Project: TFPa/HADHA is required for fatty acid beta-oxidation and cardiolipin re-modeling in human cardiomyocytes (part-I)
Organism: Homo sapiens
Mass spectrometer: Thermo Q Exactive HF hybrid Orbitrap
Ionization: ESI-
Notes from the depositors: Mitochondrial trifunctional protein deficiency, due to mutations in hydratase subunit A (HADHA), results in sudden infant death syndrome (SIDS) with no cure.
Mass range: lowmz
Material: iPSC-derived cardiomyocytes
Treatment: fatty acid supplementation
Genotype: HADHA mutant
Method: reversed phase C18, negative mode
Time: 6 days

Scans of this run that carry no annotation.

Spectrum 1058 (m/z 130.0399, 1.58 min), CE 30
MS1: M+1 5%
[73.9196; 11% / 76.5341; 9% / 78.3004; 10% / 89.0133; 42% / 116.4479; 12% / 130.0401; 100%]

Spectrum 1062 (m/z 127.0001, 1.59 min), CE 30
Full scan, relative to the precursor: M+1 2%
[80.0044; 100% / 82.0356; 97%]

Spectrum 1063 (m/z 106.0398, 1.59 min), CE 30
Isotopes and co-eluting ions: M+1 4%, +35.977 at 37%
[72.7844; 3% / 106.0399; 100%]

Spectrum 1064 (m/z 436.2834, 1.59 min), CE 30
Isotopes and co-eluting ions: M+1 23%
[70.8864; 2% / 78.9577; 32% / 140.0105; 19% / 152.9946; 3% / 196.0378; 34% / 239.2384; 22% / 343.8659; 2% / 375.2326; 8% / 391.3455; 2% / 436.2843; 100%]

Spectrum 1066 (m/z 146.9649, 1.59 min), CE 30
[70.8200; 90% / 78.2491; 99% / 83.0323; 96% / 127.2822; 100%]

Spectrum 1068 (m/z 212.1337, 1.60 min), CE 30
[92.0493; 29% / 136.0426; 22% / 141.0004; 31% / 146.0966; 44% / 148.1122; 100% / 156.0116; 20%]

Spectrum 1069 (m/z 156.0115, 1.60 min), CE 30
[79.9798; 1% / 92.0493; 36% / 129.0446; 2% / 156.0115; 100%]

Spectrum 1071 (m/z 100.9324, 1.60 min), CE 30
[86.9855; 2% / 100.9323; 100%]

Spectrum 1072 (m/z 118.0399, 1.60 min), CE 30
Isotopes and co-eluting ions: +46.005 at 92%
[91.0288; 54% / 100.9248; 47% / 118.0397; 100%]

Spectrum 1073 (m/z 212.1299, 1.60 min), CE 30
[92.0493; 31% / 134.0265; 7% / 136.0428; 23% / 141.0005; 28% / 146.0966; 44% / 148.1122; 100% / 156.0115; 21%]

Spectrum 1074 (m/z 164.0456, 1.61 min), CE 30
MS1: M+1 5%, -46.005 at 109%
[107.0236; 8% / 122.0348; 100% / 164.0460; 46%]

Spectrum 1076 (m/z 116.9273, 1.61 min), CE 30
[90.0083; 3% / 99.9246; 24% / 116.9272; 100%]
